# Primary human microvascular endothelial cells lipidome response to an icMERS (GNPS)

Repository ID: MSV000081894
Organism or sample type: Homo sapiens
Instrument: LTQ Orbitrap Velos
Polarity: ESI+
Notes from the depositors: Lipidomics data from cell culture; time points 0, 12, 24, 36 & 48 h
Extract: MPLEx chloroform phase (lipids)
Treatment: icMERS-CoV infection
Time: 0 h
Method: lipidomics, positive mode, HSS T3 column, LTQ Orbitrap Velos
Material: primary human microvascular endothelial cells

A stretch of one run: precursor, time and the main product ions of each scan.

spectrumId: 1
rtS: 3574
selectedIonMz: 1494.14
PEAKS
(605.6049 66%)
(606.6249 100%)
(607.6301 48%)
(608.3101 2%)
(734.6769 1%)
(745.9327 8%)
(746.6815 37%)
(747.6232 73%)
(748.6838 37%)
(760.7704 2%)
(788.8132 1%)
$$$$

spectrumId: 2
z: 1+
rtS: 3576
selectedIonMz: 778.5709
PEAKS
(184.1356 2%)
(294.3223 2%)
(361.2966 2%)
(364.2942 2%)
(387.3071 33%)
(387.9671 1%)
(389.3586 3%)
(390.3448 8%)
(392.2943 100%)
(392.9551 3%)
(418.2875 10%)
(510.3651 1%)
(637.5988 6%)
(734.5798 1%)
(760.5919 18%)
$$$$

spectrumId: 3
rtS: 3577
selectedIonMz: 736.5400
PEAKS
(124.9991 3%)
(170.0965 1%)
(184.0726 100%)
(185.0762 23%)
(186.0770 9%)
(227.1996 6%)
(228.2036 4%)
(230.0021 1%)
(256.7104 1%)
(264.8103 1%)
(266.2833 68%)
(283.2621 2%)
(292.2985 5%)
(294.3145 16%)
(295.3184 4%)
(359.7693 1%)
(420.2962 1%)
(495.2628 3%)
(551.3252 6%)
(607.3943 3%)
(731.4937 1%)
$$$$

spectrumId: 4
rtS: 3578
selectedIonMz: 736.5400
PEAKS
(184.0258 96%)
(185.1427 20%)
(186.1912 5%)
(227.2876 14%)
(228.2318 8%)
(255.2638 4%)
(283.2720 8%)
(284.3228 5%)
(285.3128 2%)
(292.3572 6%)
(311.3718 4%)
(420.4680 2%)
(439.7136 1%)
(448.2274 2%)
(465.3717 5%)
(491.5391 3%)
(493.4612 2%)
(547.6581 3%)
(551.6187 25%)
(581.6062 2%)
(582.5577 2%)
(593.7864 2%)
(594.6176 3%)
(595.6658 10%)
(607.4836 2%)
(612.5529 5%)
(638.8747 2%)
(641.1919 2%)
(663.5197 100%)
(664.4040 5%)
(691.7217 1%)
(693.6622 3%)
(701.1591 2%)
(701.7664 4%)
(718.6454 10%)
(719.6910 10%)
$$$$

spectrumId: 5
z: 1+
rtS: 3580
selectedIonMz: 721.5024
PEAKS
(170.9820 4%)
(184.1722 100%)
(185.0760 11%)
(580.6807 37%)
(609.2806 7%)
(664.2212 7%)
(665.5844 19%)
$$$$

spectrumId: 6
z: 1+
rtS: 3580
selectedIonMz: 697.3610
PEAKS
(305.3431 16%)
(323.3235 100%)
(340.0497 25%)
(677.7539 1%)
(678.7847 4%)
(679.7622 17%)
(680.3981 63%)
$$$$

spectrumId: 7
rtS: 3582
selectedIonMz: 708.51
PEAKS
(495.2637 18%)
(551.3268 67%)
(607.3889 100%)
(663.4510 54%)
$$$$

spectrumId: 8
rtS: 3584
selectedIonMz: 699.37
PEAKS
(151.1803 1%)
(305.3673 14%)
(306.3631 6%)
(307.2952 5%)
(323.2873 73%)
(324.3482 34%)
(325.3469 42%)
(339.9349 11%)
(341.0322 6%)
(341.9853 19%)
(680.2219 5%)
(681.5549 31%)
(682.3559 100%)
$$$$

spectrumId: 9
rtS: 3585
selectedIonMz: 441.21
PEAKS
(327.0769 3%)
(328.0801 13%)
(329.0830 14%)
(383.1402 3%)
(384.1430 29%)
(385.1455 68%)
(441.2080 100%)
$$$$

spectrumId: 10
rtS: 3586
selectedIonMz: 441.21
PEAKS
(328.1548 3%)
(329.1150 3%)
(383.3457 8%)
(384.2148 55%)
(385.1760 100%)
$$$$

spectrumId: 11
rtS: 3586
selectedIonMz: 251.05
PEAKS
(117.0603 3%)
(121.0179 8%)
(137.1418 7%)
(138.0899 6%)
(163.1293 5%)
(175.0623 10%)
(191.1345 9%)
(193.1776 11%)
(205.2138 7%)
(215.1123 14%)
(233.2305 100%)
(233.9927 4%)
$$$$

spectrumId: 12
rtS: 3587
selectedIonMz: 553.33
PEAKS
(296.3305 3%)
(328.0805 1%)
(329.0822 1%)
(383.1382 3%)
(384.1428 11%)
(385.1457 12%)
(439.2003 5%)
(440.2051 32%)
(441.2082 55%)
(495.2694 1%)
(496.2681 29%)
(497.2704 100%)
(553.3333 9%)
$$$$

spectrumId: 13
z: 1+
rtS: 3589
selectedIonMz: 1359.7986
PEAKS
(98.0475 16%)
(100.9617 12%)
(121.9927 17%)
(133.9299 19%)
(230.9463 16%)
(234.1374 14%)
(267.9963 14%)
(290.7895 16%)
(331.4016 14%)
(447.5232 14%)
(495.2312 22%)
(587.8836 15%)
(600.0980 18%)
(798.6851 17%)
(994.7162 100%)
(1156.7690 24%)
(1220.0946 15%)
(1240.9642 16%)
(1249.0768 16%)
$$$$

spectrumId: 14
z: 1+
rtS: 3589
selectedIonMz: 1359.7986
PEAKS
(550.2767 4%)
(683.7715 4%)
(730.5322 5%)
(994.9421 100%)
(996.0076 47%)
(1157.0133 53%)
(1158.0259 49%)
$$$$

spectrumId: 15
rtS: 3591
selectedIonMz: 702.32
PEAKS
(311.2252 6%)
(313.2788 15%)
(339.2976 20%)
(364.2708 100%)
(390.2896 73%)
(392.4404 28%)
(618.7789 3%)
(683.7959 7%)
(684.6847 37%)
(685.4368 14%)
$$$$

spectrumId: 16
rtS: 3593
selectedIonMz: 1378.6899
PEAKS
(569.6906 28%)
(694.4552 24%)
(813.8965 40%)
(984.1946 29%)
(1014.0748 12%)
(1014.9895 89%)
(1176.8456 100%)
$$$$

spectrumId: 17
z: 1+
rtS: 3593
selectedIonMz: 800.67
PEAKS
(184.0328 100%)
(185.0332 13%)
(186.1540 1%)
(659.6778 3%)
(757.5791 7%)
(781.7238 4%)
(782.6782 11%)
$$$$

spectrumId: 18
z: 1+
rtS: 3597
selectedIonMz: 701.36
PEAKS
(179.2137 1%)
(194.2189 3%)
(290.2001 1%)
(305.3400 5%)
(306.3353 4%)
(307.3603 13%)
(324.3974 31%)
(340.0732 3%)
(341.0525 3%)
(342.1144 17%)
(343.0584 6%)
(343.9995 8%)
(368.3818 2%)
(459.3606 2%)
(538.6267 1%)
(547.6941 1%)
(554.7311 1%)
(569.6114 1%)
(583.6323 1%)
(584.6116 3%)
(625.3230 1%)
(637.4675 2%)
(641.5799 3%)
(643.8032 1%)
(645.6049 3%)
(683.0782 14%)
(684.2903 100%)
(685.7328 1%)
$$$$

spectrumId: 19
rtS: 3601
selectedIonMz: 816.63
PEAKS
(184.0529 100%)
(185.0462 27%)
(186.0241 11%)
(432.3010 3%)
(525.5109 1%)
(631.5712 35%)
(773.5315 2%)
(798.6741 1%)
$$$$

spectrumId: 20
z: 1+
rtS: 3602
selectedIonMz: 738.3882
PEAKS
(186.1062 7%)
(227.1758 11%)
(266.2738 100%)
(267.3083 74%)
(268.3370 8%)
(283.2442 16%)
(294.3577 16%)
(296.3359 14%)
(311.2529 57%)
(361.3949 13%)
(368.4282 12%)
(378.3337 86%)
(387.6620 7%)
(421.3400 10%)
(449.4271 7%)
(482.4564 34%)
(548.3793 6%)
(551.4938 13%)
(561.6479 8%)
(583.6727 8%)
(584.9979 7%)
(597.6393 17%)
(640.6307 10%)
(643.2445 11%)
(649.1808 6%)
(663.3585 22%)
(664.5841 10%)
(665.6255 19%)
(677.9934 7%)
(682.6499 11%)
(694.5847 18%)
(695.6017 83%)
(703.7545 27%)
(720.0327 9%)
(720.7718 31%)
(721.6397 21%)
$$$$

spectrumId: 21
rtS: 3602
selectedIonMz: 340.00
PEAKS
(91.0081 1%)
(104.0159 2%)
(105.0237 1%)
(118.9907 1%)
(121.0187 2%)
(124.0223 1%)
(130.9910 14%)
(168.9876 1%)
(196.9827 5%)
(216.9885 1%)
(218.9845 3%)
(230.0209 1%)
(263.0105 1%)
(276.0419 21%)
(309.9940 1%)
(340.0038 100%)
$$$$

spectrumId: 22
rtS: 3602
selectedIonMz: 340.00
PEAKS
(95.1311 3%)
(98.1240 5%)
(104.0889 12%)
(114.1202 2%)
(121.1488 8%)
(124.1233 6%)
(126.1187 1%)
(131.0403 9%)
(137.1587 3%)
(149.0866 4%)
(163.1741 4%)
(165.2120 2%)
(209.2139 4%)
(216.2545 4%)
(217.0298 2%)
(219.0177 14%)
(230.1482 3%)
(254.1039 1%)
(263.0584 28%)
(264.0768 1%)
(266.2758 8%)
(276.1010 100%)
(292.3049 2%)
(293.8552 2%)
(304.1146 7%)
(322.3357 12%)
(323.3537 3%)
$$$$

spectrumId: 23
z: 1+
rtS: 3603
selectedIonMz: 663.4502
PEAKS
(439.2015 14%)
(495.2637 100%)
(551.3267 77%)
(607.3887 21%)
(663.4506 2%)
$$$$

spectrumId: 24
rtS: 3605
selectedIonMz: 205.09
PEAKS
(97.0123 100%)
(115.8964 73%)
(142.8859 80%)
(144.8389 79%)
(162.1569 82%)
$$$$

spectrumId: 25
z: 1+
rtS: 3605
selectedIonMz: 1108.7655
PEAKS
(95.0850 5%)
(98.9230 4%)
(133.0842 4%)
(134.9036 4%)
(227.1998 100%)
(228.2053 5%)
(255.2308 46%)
(264.2618 5%)
(267.0311 4%)
(283.2617 29%)
(305.3436 4%)
(493.5739 4%)
(644.0530 4%)
(673.8014 4%)
(790.0536 4%)
(966.2752 4%)
$$$$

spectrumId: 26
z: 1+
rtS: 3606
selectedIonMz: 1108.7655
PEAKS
(227.2871 2%)
(255.3139 4%)
(264.3015 4%)
(283.1798 3%)
(586.6710 3%)
(604.6280 59%)
(622.5760 11%)
(766.7583 10%)
(784.6418 6%)
(928.7917 18%)
(945.4528 3%)
(946.7996 21%)
(1090.8339 100%)
$$$$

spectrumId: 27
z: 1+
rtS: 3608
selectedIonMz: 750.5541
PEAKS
(184.0983 100%)
(185.0889 20%)
(186.1341 10%)
(340.0895 6%)
(359.1818 5%)
(361.3085 36%)
(364.3730 64%)
(387.3326 38%)
(390.4348 52%)
(392.2458 6%)
(407.0984 4%)
(439.3461 4%)
(451.3940 4%)
(468.7026 3%)
(478.3862 3%)
(514.4482 3%)
(521.6037 3%)
(565.5701 11%)
(575.7989 4%)
(607.6635 11%)
(608.6047 19%)
(609.6616 29%)
(626.5127 5%)
(661.7000 6%)
(662.6844 10%)
(663.5473 85%)
(664.7072 4%)
(675.7043 4%)
(689.9200 7%)
(692.6989 6%)
(704.5021 4%)
(707.4798 11%)
(715.7257 7%)
(717.8050 7%)
(732.8050 40%)
(733.8509 3%)
$$$$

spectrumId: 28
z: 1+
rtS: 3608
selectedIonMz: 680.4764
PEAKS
(243.0843 2%)
(253.2247 2%)
(255.2840 2%)
(311.3665 24%)
(312.0080 1%)
(340.3016 2%)
(356.3636 1%)
(357.1857 3%)
(369.3097 1%)
(387.7498 1%)
(394.3154 4%)
(427.8100 1%)
(449.0667 1%)
(529.5054 1%)
(536.4282 3%)
(537.5447 6%)
(545.5570 3%)
(551.6280 2%)
(552.7472 2%)
(573.6414 1%)
(638.7757 1%)
(644.7645 10%)
(645.6735 10%)
(662.5994 28%)
(663.5681 100%)
$$$$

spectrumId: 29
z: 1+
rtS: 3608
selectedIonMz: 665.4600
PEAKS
(552.4561 6%)
(553.3788 12%)
(607.5999 2%)
(608.6928 33%)
(609.4731 100%)
(610.1658 3%)
$$$$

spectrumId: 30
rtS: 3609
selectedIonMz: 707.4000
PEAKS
(184.0334 22%)
(185.1026 2%)
(235.2885 1%)
(321.9878 100%)
(333.3469 23%)
(351.3397 87%)
(651.6079 3%)
(688.2272 3%)
(688.8322 4%)
(689.7828 30%)
(690.4285 82%)
$$$$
